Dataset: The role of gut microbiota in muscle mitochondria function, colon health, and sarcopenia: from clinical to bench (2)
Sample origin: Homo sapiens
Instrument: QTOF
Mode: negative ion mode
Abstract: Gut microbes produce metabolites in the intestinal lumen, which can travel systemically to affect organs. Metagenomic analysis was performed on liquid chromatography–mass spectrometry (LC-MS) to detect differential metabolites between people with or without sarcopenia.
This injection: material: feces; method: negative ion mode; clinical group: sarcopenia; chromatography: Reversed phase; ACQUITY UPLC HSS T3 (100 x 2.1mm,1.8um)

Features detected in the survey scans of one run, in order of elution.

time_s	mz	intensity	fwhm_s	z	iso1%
259	166.866	5.5e2	36	-	-
259	635.306	4.6e2	4	-	-
259	211.946	2.9e2	4	-	-
259	97.961	2.8e2	4	-	-
259	210.950	2.7e2	4	-	-
260	113.989	2.8e2	7	-	-
260	164.066	8.1e2	3	-	-
260	120.076	6.6e2	3	-	-
260	243.124	6.2e2	5	-	-
260	258.819	3.7e2	17	-	-
261	203.832	6.3e2	38	-	-
261	122.894	3.9e2	4	-	-
261	955.968	3.7e2	40	-	-
261	168.888	3.3e2	3	-	-
261	160.040	2.9e2	3	-	-
261	173.013	2.9e2	4	-	-
262	233.139	3.4e2	17	-	-
262	253.827	3.1e2	4	-	-
262	983.988	2.8e2	5	-	-
262	85.030	5.7e2	2	-	-
262	448.208	5.1e2	8	-	-
262	201.026	3.9e2	2	-	-
262	335.161	3.7e2	9	-	-
262	210.113	9.3e2	3	-	-
262	243.030	4.1e2	6	-	-
263	241.015	4.9e2	9	-	-
263	637.321	1.3e3	3	1	37
264	443.826	4.1e2	2	-	-
264	194.987	3.1e2	2	-	-
264	466.291	2.8e2	3	-	-
264	248.979	1.2e3	3	-	-
264	441.827	1.1e3	3	-	-
264	323.975	1.0e3	3	-	-
264	241.073	1.0e3	3	-	-
264	439.831	9.8e2	3	-	-
264	394.150	9.8e2	3	-	-
264	367.131	6.4e2	2	-	-
264	319.978	4.6e2	2	-	-
265	311.962	1.3e3	3	-	-
265	349.935	1.1e3	3	-	-
265	347.938	1.0e3	3	-	-
265	209.080	8.4e2	3	-	-
265	313.959	7.7e2	3	-	-
265	232.984	5.9e2	2	-	-
265	273.170	5.3e2	7	-	-
265	288.039	4.7e2	2	-	-
265	341.985	3.6e2	2	-	-
265	340.213	8.6e2	3	-	-
265	173.082	5.3e2	3	-	-
265	277.970	4.4e2	3	-	-
266	983.990	3.0e2	13	-	-
266	97.960	2.7e2	5	-	-
266	136.077	7.7e2	3	-	-
266	351.085	6.3e2	6	-	-
266	375.150	3.6e2	2	-	-
266	482.285	3.3e2	2	-	-
267	373.153	1.2e3	3	-	-
267	427.069	8.6e2	3	-	-
267	365.080	7.1e2	3	-	-
267	257.166	5.1e2	4	-	-
267	414.080	4.7e2	2	-	-
267	400.172	4.4e2	2	-	-
267	374.088	4.1e2	2	-	-
267	275.176	3.4e2	5	-	-
267	347.243	3.3e2	5	-	-
267	153.092	3.3e2	3	-	-
267	387.168	7.6e2	5	-	-
267	414.187	7.5e2	4	-	-
267	430.045	3.6e2	3	-	-
268	226.009	6.9e2	3	-	-
268	349.175	5.2e2	5	-	-
268	343.212	6.9e2	10	-	-
268	280.124	5.4e2	2	-	-
268	289.164	2.7e2	2	-	-
269	312.144	1.0e3	6	-	-
269	220.115	8.5e2	2	-	-
269	203.129	7.1e2	2	-	-
269	283.967	5.8e2	15	-	-
269	146.058	4.0e2	2	-	-
269	514.892	3.5e2	18	-	-
269	1036.992	2.9e2	13	-	-
269	201.834	9.9e2	37	-	-
270	144.045	1.2e3	4	-	-
270	279.018	6.9e2	3	-	-
270	206.007	6.0e2	2	-	-
270	281.871	5.2e2	2	-	-
270	203.032	5.0e2	3	-	-
270	263.904	4.8e2	2	-	-
270	283.867	4.5e2	3	-	-
270	341.882	3.2e2	2	-	-
270	198.808	2.9e2	3	-	-
271	201.113	4.8e2	19	-	-
271	241.144	4.5e2	2	-	-
271	285.964	4.2e2	19	-	-
271	331.118	8.6e2	4	-	-
271	394.113	3.7e2	2	-	-
272	193.816	4.6e2	124	-	-
272	256.822	4.0e2	56	-	-
272	212.128	3.2e2	4	-	-
272	243.898	5.5e2	15	-	-
272	254.949	3.7e2	13	-	-
272	223.097	3.6e2	2	-	-
272	201.025	2.7e2	3	-	-
273	386.162	3.6e2	4	-	-
273	211.946	2.9e2	4	-	-
273	533.310	4.4e2	3	-	-
273	78.960	3.0e2	4	-	-
274	293.102	1.1e3	3	-	-
275	277.920	8.5e2	4	-	-
275	335.161	7.2e2	6	-	-
275	166.087	4.9e2	4	-	-
275	275.177	4.7e2	4	-	-
275	319.929	2.8e2	4	-	-
276	293.034	1.3e3	4	-	-
276	259.182	1.1e3	6	-	-
276	355.897	5.2e2	4	-	-
276	298.982	4.9e2	4	-	-
276	345.020	4.8e2	2	-	-
276	194.082	4.1e2	3	-	-
276	439.139	3.9e2	3	-	-
276	369.065	1.2e3	3	-	-
276	372.039	9.2e2	3	-	-
276	445.096	7.4e2	2	-	-
276	299.880	6.2e2	4	-	-
276	195.000	4.8e2	3	-	-
276	257.166	4.5e2	4	-	-
276	400.171	4.2e2	7	-	-
277	296.008	1.1e3	4	-	-
277	254.994	9.6e2	4	-	-
277	182.083	6.5e2	5	-	-
277	271.964	4.7e2	3	-	-
277	268.990	4.4e2	3	-	-
277	258.819	4.4e2	15	-	-
277	330.980	4.2e2	2	-	-
277	271.020	4.1e2	2	-	-
277	187.861	3.9e2	16	-	-
277	419.149	3.7e2	4	-	-
277	395.961	3.3e2	2	-	-
277	245.139	9.7e2	4	-	-
277	154.062	4.6e2	3	-	-
277	365.196	4.0e2	2	-	-
277	289.165	3.7e2	3	-	-
278	466.291	7.1e2	8	-	-
278	349.176	7.1e2	6	-	-
278	345.227	4.2e2	5	-	-
278	484.127	3.5e2	2	-	-
278	268.954	3.4e2	3	-	-
279	359.167	1.2e3	2	-	-
279	374.159	3.4e2	3	-	-
279	981.016	3.2e2	12	-	-
279	198.907	3.8e2	14	-	-
280	449.155	1.0e3	5	1	30
280	422.137	6.3e2	5	-	-
280	128.051	5.5e2	2	-	-
280	146.062	4.2e2	2	-	-
280	170.884	3.1e2	3	-	-
280	174.056	1.2e3	3	-	-
280	217.851	4.8e2	25	-	-
280	132.046	4.8e2	2	-	-
280	327.087	4.5e2	2	-	-
280	257.130	4.1e2	3	-	-
280	127.871	3.8e2	2	-	-
281	155.107	6.4e2	4	-	-
281	253.827	3.4e2	9	-	-
281	201.888	2.9e2	2	-	-
281	491.226	6.0e2	3	-	-
281	189.957	3.2e2	6	-	-
282	729.250	3.4e2	7	-	-
283	651.290	7.4e2	6	-	-
283	239.129	6.5e2	5	-	-
283	393.064	4.2e2	10	-	-
283	255.124	3.9e2	2	-	-
283	363.940	2.8e2	5	-	-
283	615.314	1.2e3	6	1	37
283	689.285	4.9e2	4	-	-
283	693.258	4.9e2	3	-	-
283	736.239	4.0e2	5	-	-
283	200.129	3.9e2	2	-	-
283	653.289	3.2e2	5	-	-
284	654.311	1.1e3	5	1	41
284	713.281	1.0e3	8	1	36
284	609.328	1.0e3	4	1	44
284	627.337	9.8e2	5	1	38
284	627.294	3.8e2	2	-	-
284	99.009	3.0e2	2	-	-
284	754.173	2.9e2	2	-	-
284	672.323	2.9e2	2	-	-
284	707.321	3.9e2	2	-	-
284	690.332	3.6e2	2	-	-
284	643.332	3.4e2	6	-	-
284	701.312	3.2e2	2	-	-
284	1036.992	3.0e2	6	-	-
285	694.276	1.0e3	7	1	36
285	317.150	9.5e2	3	-	-
285	271.155	2.8e2	5	-	-
285	315.123	8.1e2	3	-	-
285	378.119	6.2e2	3	-	-
285	484.207	4.1e2	2	-	-
286	115.077	6.4e2	35	-	-
286	686.338	9.8e2	6	1	44
286	134.894	3.8e2	7	-	-
286	387.183	3.3e2	6	-	-
286	721.310	2.9e2	2	-	-
287	556.238	1.1e3	3	-	-
287	514.892	2.8e2	6	-	-
287	479.263	6.8e2	3	-	-
287	591.208	4.1e2	2	-	-
288	321.178	1.1e3	4	-	-
288	495.257	1.0e3	3	-	-
288	341.148	4.1e2	3	-	-
288	291.171	1.2e3	4	-	-
288	417.132	1.0e3	3	-	-
288	307.166	7.1e2	4	-	-
288	303.171	5.9e2	4	-	-
288	419.147	4.8e2	2	-	-
288	113.989	4.0e2	16	-	-
288	327.086	3.8e2	4	-	-
289	222.830	6.3e2	5	-	-
289	227.129	5.6e2	11	-	-
289	336.157	4.3e2	10	-	-
289	134.098	2.9e2	2	-	-
289	224.827	4.3e2	19	-	-
289	215.129	4.0e2	21	-	-
290	287.149	8.0e2	3	-	-
290	299.128	4.7e2	2	-	-
291	470.228	1.2e3	3	-	-
291	179.841	4.4e2	17	-	-
291	317.197	4.1e2	2	-	-
291	217.851	4.1e2	10	-	-
291	533.224	3.4e2	2	-	-
291	437.972	1.2e3	5	-	-
291	439.969	9.2e2	5	-	-
291	427.100	8.6e2	5	-	-
291	411.074	5.0e2	4	-	-
291	477.943	3.9e2	3	-	-
291	907.446	3.2e2	2	-	-
292	189.957	3.0e2	7	-	-
292	173.013	3.0e2	6	-	-
292	473.948	1.1e3	5	1	30
293	358.093	9.7e2	6	-	-
293	281.102	6.9e2	3	-	-
293	256.822	3.5e2	16	-	-
293	113.097	7.0e2	29	-	-
293	401.183	4.8e2	6	-	-
294	505.314	6.6e2	3	-	-
294	201.025	4.6e2	41	-	-
294	337.120	4.4e2	2	-	-
294	428.203	4.1e2	6	-	-
294	166.866	3.9e2	16	-	-
294	333.182	3.8e2	5	-	-
294	125.874	3.7e2	21	-	-
294	514.891	3.1e2	5	-	-
294	127.871	2.7e2	13	-	-
294	364.140	7.0e2	2	-	-
294	289.191	4.7e2	6	-	-
294	220.846	4.2e2	18	-	-
295	193.087	6.3e2	2	-	-
295	349.177	6.2e2	5	-	-
295	502.255	6.0e2	2	-	-
295	675.322	3.3e2	5	-	-
295	201.888	3.1e2	7	-	-
296	821.374	1.0e3	4	1	50
296	447.886	4.9e2	6	-	-
296	159.044	3.8e2	3	-	-
296	258.819	3.5e2	5	-	-
296	158.847	2.9e2	5	-	-
297	290.030	9.0e2	4	-	-
297	455.076	8.8e2	3	-	-
297	581.938	6.4e2	3	-	-
297	407.279	4.0e2	2	-	-
297	449.883	3.6e2	3	-	-
297	479.263	3.3e2	3	-	-
297	459.168	3.2e2	2	-	-
297	138.019	1.1e3	15	-	-
297	341.027	7.9e2	4	-	-
297	579.940	7.6e2	3	-	-
297	257.165	6.7e2	3	-	-
297	241.014	6.1e2	4	-	-
297	470.228	5.8e2	5	-	-
297	488.238	5.3e2	2	-	-
297	369.910	3.4e2	4	-	-
297	1036.991	3.1e2	13	-	-
297	508.219	3.0e2	2	-	-
298	139.112	8.0e2	4	-	-
298	486.223	5.9e2	5	-	-
298	226.027	4.4e2	5	-	-
298	243.029	3.2e2	3	-	-
298	385.168	5.1e2	5	-	-
298	414.894	4.4e2	2	-	-
298	325.978	4.4e2	5	-	-
299	223.095	6.4e2	4	-	-
299	363.946	5.4e2	4	-	-
299	361.954	4.6e2	3	-	-
299	544.274	7.2e2	3	-	-
299	517.256	5.7e2	2	-	-
299	383.153	4.0e2	4	-	-
299	491.284	3.0e2	4	-	-
300	243.898	4.7e2	17	-	-
300	247.155	3.6e2	17	-	-
301	143.865	1.0e3	19	-	-
301	255.066	4.7e2	2	-	-
301	177.845	3.9e2	13	-	-
301	253.828	3.4e2	2	-	-
301	268.953	3.2e2	8	-	-
301	210.950	2.9e2	2	-	-
302	502.218	4.9e2	3	-	-
302	183.103	3.9e2	4	-	-
302	170.885	3.8e2	11	-	-
302	217.850	3.8e2	4	-	-
302	194.956	2.9e2	4	-	-
303	222.830	4.2e2	7	-	-
303	119.947	3.5e2	14	-	-
303	427.269	3.4e2	2	-	-
303	193.815	4.9e2	114	-	-
303	983.990	3.7e2	13	-	-
304	501.245	9.5e2	3	1	29
304	640.105	9.2e2	3	-	-
304	642.102	9.0e2	3	-	-
304	593.256	6.2e2	2	-	-
304	564.239	6.1e2	2	-	-
304	409.189	5.6e2	3	-	-
304	604.128	5.1e2	2	-	-
304	419.919	4.2e2	2	-	-
304	599.213	3.4e2	2	-	-
304	293.059	3.0e2	2	-	-
304	254.948	2.9e2	7	-	-
304	317.951	1.3e3	3	-	-
304	238.072	1.2e3	3	-	-
304	215.069	1.1e3	3	-	-
304	357.922	8.1e2	3	-	-
304	319.948	7.7e2	3	-	-
304	294.029	7.6e2	3	-	-
304	175.076	6.7e2	3	-	-
304	417.923	6.0e2	2	-	-
304	291.053	5.6e2	2	-	-
304	381.945	5.2e2	2	-	-
304	251.044	4.3e2	2	-	-
304	580.205	3.4e2	2	-	-
305	149.097	6.3e2	3	-	-
305	278.063	5.7e2	3	-	-
305	229.063	5.6e2	2	-	-
305	273.170	6.2e2	7	-	-
305	450.296	2.5e2	5	-	-
306	565.321	8.1e2	3	-	-
306	158.847	3.4e2	33	-	-
306	382.222	3.0e2	2	-	-
306	251.092	3.5e2	2	-	-
307	335.090	1.1e3	3	-	-
307	109.030	6.9e2	3	-	-
307	327.086	5.8e2	6	-	-
307	371.065	4.6e2	2	-	-
307	312.100	4.5e2	3	-	-
307	122.037	3.9e2	3	-	-
307	716.109	1.2e3	3	1	30
307	441.967	6.0e2	5	-	-
307	680.132	5.8e2	2	-	-
307	398.084	5.3e2	3	-	-
307	471.952	4.9e2	3	-	-
307	433.057	4.0e2	3	-	-
307	435.976	3.8e2	2	-	-
307	462.015	3.4e2	3	-	-
307	431.043	3.3e2	3	-	-
307	147.082	2.5e2	2	-	-
308	121.029	1.1e3	6	-	-
308	359.170	8.1e2	5	-	-
308	229.144	6.9e2	7	-	-
308	619.195	5.3e2	2	-	-
308	129.092	4.9e2	6	-	-
308	401.995	3.4e2	3	-	-
308	583.180	5.1e2	2	-	-
308	514.892	3.4e2	23	-	-
309	304.077	1.1e3	3	-	-
309	637.393	7.5e2	4	-	-
309	613.349	4.5e2	2	-	-
309	390.057	2.7e2	2	-	-
309	447.204	8.6e2	4	-	-
310	465.284	9.4e2	3	-	-
310	170.885	3.5e2	10	-	-
311	528.280	4.5e2	2	-	-
311	173.013	3.2e2	18	-	-
311	115.077	1.2e3	3	-	-
311	393.194	4.5e2	19	-	-
311	395.208	4.4e2	2	-	-
311	268.953	2.7e2	5	-	-
312	254.948	3.0e2	7	-	-
312	192.958	9.4e2	10	-	-
313	463.206	7.4e2	4	-	-
313	243.160	5.0e2	48	-	-
313	125.874	4.6e2	40	-	-
313	249.977	3.0e2	9	-	-
313	425.254	4.2e2	3	-	-
314	273.170	3.2e2	2	-	-
314	477.248	5.4e2	2	-	-
314	127.871	3.7e2	4	-	-
314	194.956	3.4e2	6	-	-
315	365.196	1.1e3	3	-	-
315	213.113	4.5e2	14	-	-
315	659.328	1.0e3	8	1	41
315	486.223	6.2e2	3	-	-
315	469.220	4.2e2	2	-	-
